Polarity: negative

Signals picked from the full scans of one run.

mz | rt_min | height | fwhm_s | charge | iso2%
214.940 | 0.75 | 1.6e2 | 5 | - | -
246.951 | 0.75 | 9.2e1 | 5 | - | -
158.970 | 0.77 | 7.8e2 | 6 | - | -
159.975 | 0.77 | 1.9e2 | 4 | - | -
333.050 | 0.80 | 1.4e2 | 6 | - | -
132.026 | 0.83 | 3.1e2 | 3 | - | -
146.040 | 0.85 | 1.4e2 | 3 | - | -
421.064 | 0.85 | 5.8e1 | 4 | - | -
355.079 | 0.87 | 2.5e2 | 4 | - | -
165.034 | 0.87 | 2.4e2 | 5 | - | -
602.985 | 0.87 | 1.6e2 | 5 | - | -
565.033 | 0.88 | 5.3e2 | 7 | 1 | -
549.031 | 0.88 | 4.9e1 | 5 | - | -
606.056 | 0.90 | 2.2e2 | 5 | - | -
535.020 | 0.90 | 9.9e1 | 7 | - | -
404.093 | 0.94 | 8.5e2 | 3 | - | -
1080.195 | 0.95 | 1.2e3 | 3 | 1 | 30
341.096 | 0.95 | 9.6e2 | 4 | - | -
390.041 | 0.95 | 9.4e2 | 3 | 1 | 16
778.135 | 0.95 | 8.5e2 | 3 | - | -
897.008 | 0.95 | 7.9e2 | 3 | 1 | -
851.020 | 0.95 | 2.8e2 | 3 | - | -
873.065 | 0.95 | 1.9e2 | 7 | - | -
741.117 | 0.95 | 1.6e2 | 4 | - | -
1118.144 | 0.95 | 1.2e2 | 3 | - | -
875.053 | 0.95 | 7.4e1 | 5 | - | -
259.012 | 0.95 | 6.6e1 | 8 | - | -
911.022 | 0.97 | 8.0e2 | 6 | 1 | -
602.996 | 0.97 | 2.2e2 | 5 | - | -
215.898 | 0.97 | 1.8e2 | 12 | - | -
571.955 | 0.97 | 1.4e2 | 5 | - | -
915.021 | 0.97 | 1.3e2 | 6 | - | -
258.886 | 0.97 | 9.4e1 | 12 | - | -
254.887 | 0.97 | 7.4e1 | 12 | - | -
133.007 | 0.99 | 5.5e2 | 11 | - | -
114.998 | 0.99 | 3.9e2 | 12 | - | -
216.897 | 0.99 | 3.6e2 | 13 | - | -
210.898 | 0.99 | 2.3e2 | 13 | - | -
608.006 | 0.99 | 2.1e2 | 13 | - | -
196.965 | 0.99 | 1.7e2 | 14 | - | -
